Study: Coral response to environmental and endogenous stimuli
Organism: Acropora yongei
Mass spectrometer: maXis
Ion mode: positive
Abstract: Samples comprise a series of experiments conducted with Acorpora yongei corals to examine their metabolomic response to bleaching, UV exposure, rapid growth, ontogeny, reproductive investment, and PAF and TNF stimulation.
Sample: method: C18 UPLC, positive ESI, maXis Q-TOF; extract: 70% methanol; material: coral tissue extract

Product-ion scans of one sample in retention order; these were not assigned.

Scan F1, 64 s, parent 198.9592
mz | I
96.9480 | 24
101.9479 | 34
114.9316 | 16
116.9308 | 16
116.9739 | 18
120.9412 | 25
122.9478 | 34
131.9794 | 17
138.9501 | 100
140.9569 | 33
148.9546 | 17
150.9536 | 15
152.9524 | 16
156.9629 | 83
157.9675 | 16
158.9684 | 37
159.9444 | 17
168.9268 | 15
174.9758 | 19
175.9698 | 23
176.9821 | 70
177.9767 | 15

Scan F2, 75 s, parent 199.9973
mz | I
106.9935 | 13
117.9336 | 16
118.9272 | 19
120.9416 | 15
122.9516 | 26
138.9539 | 47
139.9505 | 16
140.9573 | 100
142.9559 | 14
150.9527 | 17
152.9556 | 18
155.9848 | 17
156.9647 | 48
156.9906 | 18
158.9683 | 39
168.9629 | 16
174.9748 | 37
175.0916 | 14
175.9697 | 15
176.9791 | 55
178.9868 | 16
184.0275 | 13

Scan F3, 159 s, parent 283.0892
mz | I
96.0448 | 16
110.0766 | 16
119.0298 | 16
122.0605 | 21
123.1115 | 15
136.0617 | 100
136.0898 | 19
137.0646 | 37
154.9501 | 15
161.9871 | 21
167.1415 | 15
189.0753 | 18
199.8873 | 20
203.9368 | 18
205.1950 | 21
215.0986 | 16
215.9108 | 19
216.9795 | 16
222.0155 | 20
244.9187 | 16
254.9995 | 16
261.9360 | 15

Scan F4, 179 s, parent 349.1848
mz | I
132.9989 | 11
135.1189 | 12
137.0738 | 13
139.0298 | 10
182.0165 | 11
182.9602 | 16
210.9394 | 12
212.1377 | 11
226.9386 | 13
229.9285 | 12
230.9284 | 13
234.9622 | 10
238.1118 | 13
238.1671 | 11
240.1337 | 10
242.1549 | 12
250.9418 | 13
251.1153 | 10
272.8936 | 13
291.1258 | 10
325.0926 | 13
349.1862 | 100

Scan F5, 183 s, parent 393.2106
mz | I
112.9941 | 13
120.0755 | 12
129.1032 | 11
130.0502 | 10
133.0978 | 10
149.0222 | 13
157.0758 | 12
158.0876 | 10
167.1187 | 14
171.0835 | 10
175.9068 | 12
181.0996 | 10
199.1118 | 12
217.0797 | 10
233.0566 | 12
235.0936 | 11
243.9423 | 12
265.1091 | 10
265.9166 | 11
377.1505 | 11
382.2228 | 10
393.2089 | 100

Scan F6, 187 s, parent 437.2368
mz | I
127.0334 | 7
168.0849 | 8
169.0952 | 16
181.0852 | 12
193.1308 | 7
241.0507 | 8
258.0024 | 8
265.0993 | 8
288.8316 | 9
301.1569 | 12
303.0802 | 8
315.0630 | 9
318.8755 | 7
319.9496 | 7
322.9755 | 10
326.1773 | 10
350.2045 | 7
356.6622 | 9
357.0419 | 8
379.3565 | 10
379.6861 | 8
437.2371 | 100

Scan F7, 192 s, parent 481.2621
mz | I
125.0626 | 9
187.1429 | 9
210.1135 | 9
227.0315 | 8
255.1428 | 9
282.1967 | 8
295.1259 | 10
298.1560 | 12
305.1416 | 9
311.1510 | 9
313.1476 | 9
316.8882 | 11
334.9224 | 9
339.1313 | 9
343.9864 | 10
364.9938 | 10
366.1430 | 12
376.3852 | 11
412.2396 | 11
473.7568 | 9
478.6861 | 9
481.2613 | 100

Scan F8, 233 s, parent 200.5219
mz | I
96.9442 | 21
106.9937 | 16
112.9552 | 17
114.9560 | 32
116.9783 | 16
122.9474 | 13
127.0311 | 14
139.0733 | 15
140.9619 | 46
142.0391 | 16
146.0879 | 16
150.9532 | 15
158.9683 | 52
161.9822 | 19
171.1247 | 22
175.9675 | 18
176.9804 | 100
181.9226 | 15
190.8804 | 16
193.1227 | 19
194.9916 | 21
197.0166 | 13

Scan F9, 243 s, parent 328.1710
mz | I
112.0860 | 17
120.0802 | 100
130.0635 | 17
155.0417 | 18
159.0922 | 18
161.1320 | 18
175.0878 | 25
182.0674 | 19
200.9297 | 19
210.0902 | 22
214.9556 | 17
231.9030 | 18
246.9224 | 19
260.9546 | 18
262.9226 | 18
265.0859 | 20
266.9263 | 23
268.1568 | 18
269.9261 | 19
275.9296 | 20
311.0447 | 17
322.1840 | 39

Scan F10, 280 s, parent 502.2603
mz | I
123.0430 | 76
144.0144 | 63
144.0760 | 100
145.0658 | 71
195.1213 | 69
238.0930 | 69
238.1636 | 68
239.1444 | 69
240.1426 | 61
253.1446 | 63
255.1234 | 74
285.1057 | 60
293.1050 | 62
323.1394 | 62
323.1752 | 74
341.1930 | 95
370.0753 | 64
387.1009 | 64
413.2675 | 76
433.1873 | 69
486.2496 | 82
488.2879 | 61

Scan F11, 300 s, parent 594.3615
mz | I
104.1064 | 18
132.0980 | 15
138.0984 | 16
144.0622 | 19
161.1093 | 20
165.0639 | 19
169.0846 | 17
184.0715 | 21
193.0779 | 18
234.0354 | 17
245.0558 | 16
333.2705 | 18
350.1293 | 17
374.2218 | 17
387.0579 | 19
398.7938 | 16
404.1772 | 18
414.2376 | 19
473.0287 | 16
491.7844 | 21
562.2504 | 18
594.3625 | 100

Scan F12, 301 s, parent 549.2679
mz | I
137.0623 | 16
145.1011 | 16
162.1420 | 18
184.0707 | 31
223.0372 | 13
225.1584 | 14
301.0223 | 13
318.0410 | 15
358.1346 | 18
367.2028 | 15
379.1590 | 12
401.2785 | 13
403.1824 | 13
405.4915 | 14
407.1322 | 13
409.1909 | 13
409.9118 | 18
474.2209 | 15
491.2649 | 13
533.2811 | 13
547.2606 | 17
549.2653 | 100

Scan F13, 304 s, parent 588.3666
mz | I
124.0762 | 10
139.0074 | 13
151.1071 | 10
159.0647 | 10
161.1321 | 10
184.0742 | 100
185.0833 | 19
211.0664 | 13
258.1044 | 10
267.1508 | 10
273.1795 | 9
369.9608 | 10
377.1433 | 11
390.9401 | 11
403.1617 | 10
429.3480 | 10
456.8047 | 10
459.2026 | 12
499.2538 | 12
503.2104 | 11
508.8647 | 11
521.8400 | 10

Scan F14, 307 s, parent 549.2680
mz | I
104.1089 | 30
115.9645 | 19
157.0905 | 16
178.0564 | 20
222.1254 | 16
224.0129 | 17
225.0925 | 23
237.1208 | 16
249.1071 | 24
275.1205 | 18
283.1637 | 17
319.1098 | 17
333.1582 | 17
341.0361 | 19
361.1561 | 17
372.1692 | 17
377.2041 | 15
391.1017 | 20
405.2248 | 22
479.2174 | 16
547.2478 | 29
549.2645 | 100

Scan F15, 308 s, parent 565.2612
mz | I
111.0414 | 10
123.0432 | 11
135.0819 | 9
169.0822 | 8
265.1089 | 9
291.9481 | 9
295.1909 | 8
307.1403 | 9
344.0934 | 8
351.0278 | 9
383.0827 | 10
406.8026 | 9
411.1648 | 16
439.1577 | 100
440.1572 | 29
440.8506 | 9
441.1716 | 32
442.1775 | 14
490.2592 | 8
507.2788 | 13
547.2505 | 15
549.2927 | 11

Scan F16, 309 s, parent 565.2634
mz | I
123.0408 | 7
204.0763 | 9
259.0775 | 8
276.9159 | 10
279.1202 | 12
289.1392 | 7
295.1225 | 8
307.0600 | 7
307.1716 | 7
333.1691 | 7
357.1056 | 7
358.1385 | 9
391.1410 | 7
392.8590 | 8
424.3689 | 8
439.1573 | 100
440.1617 | 26
441.1687 | 73
442.1801 | 34
475.2957 | 7
479.1695 | 8
549.2546 | 8

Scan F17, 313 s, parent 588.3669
mz | I
129.0804 | 13
173.0253 | 10
184.0728 | 100
185.0847 | 11
247.0757 | 9
255.1680 | 9
259.0804 | 9
275.1335 | 10
293.0779 | 10
321.1534 | 10
331.2580 | 9
369.3905 | 13
378.8250 | 10
388.8965 | 10
389.0338 | 9
405.3047 | 14
438.4931 | 12
503.2670 | 17
504.2868 | 11
535.8903 | 13
544.3823 | 9
550.3281 | 9

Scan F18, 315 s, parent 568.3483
mz | I
104.1055 | 15
123.0830 | 5
132.1031 | 8
146.9817 | 5
277.1644 | 5
358.1170 | 5
374.2184 | 6
384.2444 | 5
395.2215 | 5
398.1508 | 5
442.2452 | 100
443.2469 | 21
444.2507 | 9
445.0063 | 5
466.3226 | 5
477.8592 | 5
482.2589 | 5
489.3430 | 5
508.8741 | 6
523.8609 | 5
532.3171 | 5
568.3487 | 7

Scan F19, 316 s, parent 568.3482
mz | I
107.9655 | 18
123.0763 | 18
132.1011 | 17
133.1046 | 19
178.1096 | 21
216.1305 | 19
239.0880 | 18
252.1508 | 22
264.0795 | 20
275.0744 | 18
293.1361 | 23
301.1015 | 24
315.1088 | 19
324.1962 | 18
335.1812 | 23
361.2508 | 21
387.3952 | 21
442.2454 | 100
443.2455 | 48
474.8795 | 18
482.2959 | 20
566.3785 | 18

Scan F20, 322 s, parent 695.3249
mz | I
85.0856 | 10
135.0010 | 10
220.9377 | 9
267.0731 | 9
308.1982 | 8
369.2151 | 8
381.1921 | 8
388.2105 | 7
407.2565 | 9
441.8884 | 8
447.8195 | 7
450.9542 | 8
481.9139 | 8
491.2249 | 9
522.7685 | 8
533.2718 | 7
534.2936 | 8
558.2285 | 7
574.8455 | 7
692.3730 | 7
693.3265 | 9
695.3264 | 100

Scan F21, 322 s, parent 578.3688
mz | I
104.1077 | 69
132.1030 | 40
133.1036 | 20
184.0768 | 40
233.1264 | 25
293.1260 | 19
300.9220 | 22
306.1646 | 20
307.1509 | 20
318.0834 | 19
365.1423 | 23
386.3736 | 22
407.1963 | 20
408.1285 | 26
480.9969 | 20
519.2116 | 22
523.2509 | 20
560.3583 | 97
561.3660 | 69
562.3644 | 32
562.3807 | 31
578.3736 | 100

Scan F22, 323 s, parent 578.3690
mz | I
104.1055 | 39
124.9979 | 15
132.1019 | 26
178.1059 | 34
184.0743 | 69
219.1837 | 16
221.0754 | 16
229.0749 | 19
277.1110 | 16
294.1656 | 18
311.1394 | 16
334.8928 | 16
373.9485 | 16
401.2258 | 16
405.2221 | 17
443.4369 | 17
533.4327 | 18
560.3572 | 38
561.3622 | 46
562.0427 | 17
576.3524 | 20
578.3630 | 100

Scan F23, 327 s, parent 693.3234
mz | I
173.1251 | 78
213.1710 | 88
239.1263 | 82
257.1879 | 74
276.2011 | 89
293.1396 | 100
323.1471 | 77
333.2581 | 80
339.2158 | 86
351.2394 | 77
353.2650 | 71
365.1993 | 89
427.9311 | 71
458.4230 | 89
497.2509 | 100
504.8775 | 80
617.5775 | 100
622.3048 | 89
672.7610 | 75
683.8114 | 82
691.2842 | 97
693.3215 | 83

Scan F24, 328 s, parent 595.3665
mz | I
95.0877 | 3
104.1067 | 18
132.1035 | 10
133.1046 | 3
137.0576 | 4
178.1012 | 3
234.1364 | 6
291.1549 | 3
306.1717 | 3
381.1884 | 4
389.1562 | 8
389.2269 | 3
406.3079 | 4
407.3078 | 4
440.2646 | 5
468.2610 | 100
469.2646 | 40
470.2631 | 6
471.2687 | 4
560.3561 | 6
576.3522 | 4
577.3640 | 5

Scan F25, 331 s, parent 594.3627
mz | I
104.1088 | 19
132.1029 | 100
133.1045 | 11
146.0759 | 12
176.0930 | 14
177.1308 | 10
234.1344 | 16
250.1331 | 10
279.1526 | 10
280.1677 | 10
293.1495 | 18
296.1628 | 10
306.1547 | 68
346.1901 | 40
347.1923 | 19
386.2202 | 15
387.2299 | 35
428.2288 | 24
468.2568 | 29
576.3495 | 18
577.3423 | 16
594.3654 | 23

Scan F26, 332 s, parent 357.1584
mz | I
97.9637 | 19
127.0331 | 19
135.0793 | 19
140.9570 | 19
144.0287 | 20
147.0309 | 48
151.0507 | 19
156.0356 | 36
159.0395 | 22
168.0355 | 20
182.0316 | 19
195.1034 | 23
201.0118 | 25
228.0639 | 19
250.8847 | 21
258.1170 | 19
272.9227 | 22
275.1267 | 24
276.1287 | 100
293.0542 | 92
295.1802 | 19
312.0563 | 27

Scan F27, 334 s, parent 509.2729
mz | I
122.0297 | 11
163.0731 | 11
164.0377 | 13
167.9298 | 10
171.1170 | 10
175.1471 | 12
205.1266 | 11
209.1221 | 10
222.0867 | 11
233.1200 | 11
255.0822 | 11
263.1292 | 11
267.0988 | 14
280.1175 | 13
291.1527 | 12
308.2292 | 11
320.1806 | 11
335.2172 | 13
352.8906 | 11
365.1038 | 10
409.3109 | 10
509.2705 | 100

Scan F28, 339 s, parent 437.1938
mz | I
123.0433 | 6
125.0003 | 5
147.0855 | 5
150.0254 | 5
151.0754 | 5
153.0535 | 5
209.0792 | 5
222.1730 | 5
233.1567 | 5
262.1490 | 5
265.1899 | 5
280.0778 | 6
295.1465 | 5
296.1560 | 6
303.1211 | 6
304.1204 | 10
329.3840 | 5
337.1991 | 5
347.2201 | 5
364.2491 | 5
418.2702 | 4
437.1942 | 100

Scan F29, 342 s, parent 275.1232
mz | I
97.0279 | 30
103.0582 | 15
105.0698 | 27
109.0215 | 16
111.0225 | 14
117.0693 | 18
119.0169 | 16
119.0886 | 15
123.0189 | 15
131.0032 | 100
131.0889 | 16
147.0342 | 17
149.0112 | 27
156.0371 | 59
157.0392 | 16
158.9969 | 19
166.0833 | 15
187.0449 | 15
193.0643 | 17
227.0345 | 17
229.0662 | 15
257.0856 | 15

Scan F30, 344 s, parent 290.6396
mz | I
104.1085 | 32
109.0972 | 14
112.9921 | 17
124.9996 | 23
136.9314 | 26
138.9368 | 14
139.0072 | 25
162.9468 | 36
165.0239 | 14
166.0214 | 13
166.0618 | 18
176.0487 | 15
179.0383 | 16
180.9513 | 20
181.0277 | 36
184.0726 | 100
184.9538 | 13
210.9714 | 13
215.0691 | 13
240.0266 | 17
240.0977 | 17
249.9239 | 14
